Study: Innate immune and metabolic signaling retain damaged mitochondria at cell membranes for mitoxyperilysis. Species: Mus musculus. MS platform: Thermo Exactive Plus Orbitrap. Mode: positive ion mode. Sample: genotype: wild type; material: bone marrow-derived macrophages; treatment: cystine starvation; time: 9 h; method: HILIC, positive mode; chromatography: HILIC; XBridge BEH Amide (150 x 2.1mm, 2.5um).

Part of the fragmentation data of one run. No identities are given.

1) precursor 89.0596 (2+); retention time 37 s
55.178 2
55.652 3
57.245 2
58.029 5
58.070 3
60.069 3
63.160 3
63.699 3
64.730 3
65.667 3
68.638 3
71.068 19
72.044 24
76.142 3
78.808 3
89.060 100

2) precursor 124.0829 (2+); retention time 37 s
73.830 19
82.053 24
83.024 19
83.056 47
83.060 100

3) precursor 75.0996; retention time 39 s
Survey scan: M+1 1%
58.029 1
75.100 100

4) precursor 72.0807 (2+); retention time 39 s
55.042 2
55.055 1
72.081 100

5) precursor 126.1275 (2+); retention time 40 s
55.055 2
56.050 5
58.065 2
59.061 4
67.054 1
68.050 1
70.065 3
72.081 3
79.054 1
81.045 3
81.070 2
82.065 2
84.044 1
84.068 1
84.081 5
85.040 3
85.076 2
85.084 1
96.068 1
96.081 3
97.089 4
98.096 3
109.076 5
126.128 100

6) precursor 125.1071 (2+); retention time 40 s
70.065 2
82.065 2
83.060 5
84.055 1
84.064 4
84.081 12
97.076 3
108.081 2
110.084 2
125.107 100

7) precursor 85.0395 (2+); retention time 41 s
85.040 100
85.076 2

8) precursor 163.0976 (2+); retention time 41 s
54.034 100
55.054 6
57.070 21
81.045 66
82.053 5
89.060 22
98.071 2
101.096 3
107.070 5
122.071 67
136.087 2
140.082 3
163.098 33

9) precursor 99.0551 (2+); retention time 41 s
54.034 2
55.037 4
56.050 5
57.045 23
58.029 33
58.053 7
58.065 2
59.061 1
59.533 1
61.367 1
70.065 4
71.060 9
71.068 5
72.044 27
75.158 1
78.083 1
81.045 1
81.070 3
82.048 17
82.065 5
82.073 1
84.056 1
99.055 100

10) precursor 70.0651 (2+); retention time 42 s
53.003 1
53.039 1
55.042 3
68.050 5
70.065 100

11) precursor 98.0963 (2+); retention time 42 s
54.034 17
55.055 3
56.037 2
56.050 15
57.021 2
57.045 21
69.057 3
70.065 26
71.060 3
79.054 3
81.045 64
81.070 6
98.096 100

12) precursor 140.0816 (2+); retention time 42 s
57.045 6
58.029 100
70.065 2
72.081 2
81.021 6
96.081 2
98.071 56
98.096 4
99.055 44
99.100 4
112.095 4
122.071 24
140.082 47

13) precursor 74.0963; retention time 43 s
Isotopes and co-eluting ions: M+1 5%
74.096 100

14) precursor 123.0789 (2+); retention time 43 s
82.053 100
123.079 6

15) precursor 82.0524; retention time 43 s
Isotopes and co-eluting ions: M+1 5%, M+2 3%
54.034 38
55.031 7
55.037 53
56.088 5
63.055 7
67.058 7
82.053 100

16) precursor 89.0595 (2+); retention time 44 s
51.348 3
52.496 3
52.653 3
58.029 5
58.833 3
60.885 3
68.197 3
71.068 16
72.044 19
74.026 3
78.082 3
79.429 3
82.377 3
89.060 100
92.370 3
101.688 3
107.271 4
107.810 4

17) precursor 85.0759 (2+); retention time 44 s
85.040 100
85.076 2

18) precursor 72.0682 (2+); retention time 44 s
54.034 16
55.042 100
55.055 22
57.058 14

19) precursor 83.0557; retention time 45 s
55.029 2
55.055 40
56.013 6
56.050 100

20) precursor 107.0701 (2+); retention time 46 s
63.044 3
66.034 100
79.054 4
89.060 42
91.054 3

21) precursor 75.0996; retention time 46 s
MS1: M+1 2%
58.029 1
75.100 100

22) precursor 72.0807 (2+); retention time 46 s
54.034 1
55.042 2
55.055 1
72.081 100

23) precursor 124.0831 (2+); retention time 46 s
83.056 2
83.060 4
124.087 100

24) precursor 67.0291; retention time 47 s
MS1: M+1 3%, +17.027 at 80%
67.029 100
67.054 1

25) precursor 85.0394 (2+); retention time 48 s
85.040 100
85.076 2

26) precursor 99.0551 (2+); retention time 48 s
54.034 3
55.037 3
56.050 7
57.045 26
57.053 4
57.057 4
58.029 32
58.053 6
58.065 3
59.061 1
70.065 3
71.049 2
71.060 11
71.068 5
72.044 23
80.057 1
81.045 3
81.070 4
82.042 3
82.048 20
82.065 4
82.073 3
84.056 1
99.055 100
104.922 1

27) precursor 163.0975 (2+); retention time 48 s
54.034 100
55.055 9
57.070 24
81.045 71
82.053 2
83.085 5
89.060 24
101.096 6
107.070 3
122.071 66
123.079 2
136.087 5
140.082 5
163.098 38

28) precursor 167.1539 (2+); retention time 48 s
70.065 2
72.081 3
96.081 7
98.096 3
122.096 10
124.112 6
125.082 86
125.107 2
150.128 12
167.154 100

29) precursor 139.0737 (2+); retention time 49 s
68.997 8
70.065 31
81.070 10
84.081 14
94.065 11
96.081 41
97.076 97
98.047 26
98.096 99
110.084 15
111.092 100
122.096 30
124.099 12
139.076 8

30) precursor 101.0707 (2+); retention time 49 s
55.055 9
56.050 3
57.070 29
58.029 4
59.061 100
60.045 13
84.068 2
101.071 14
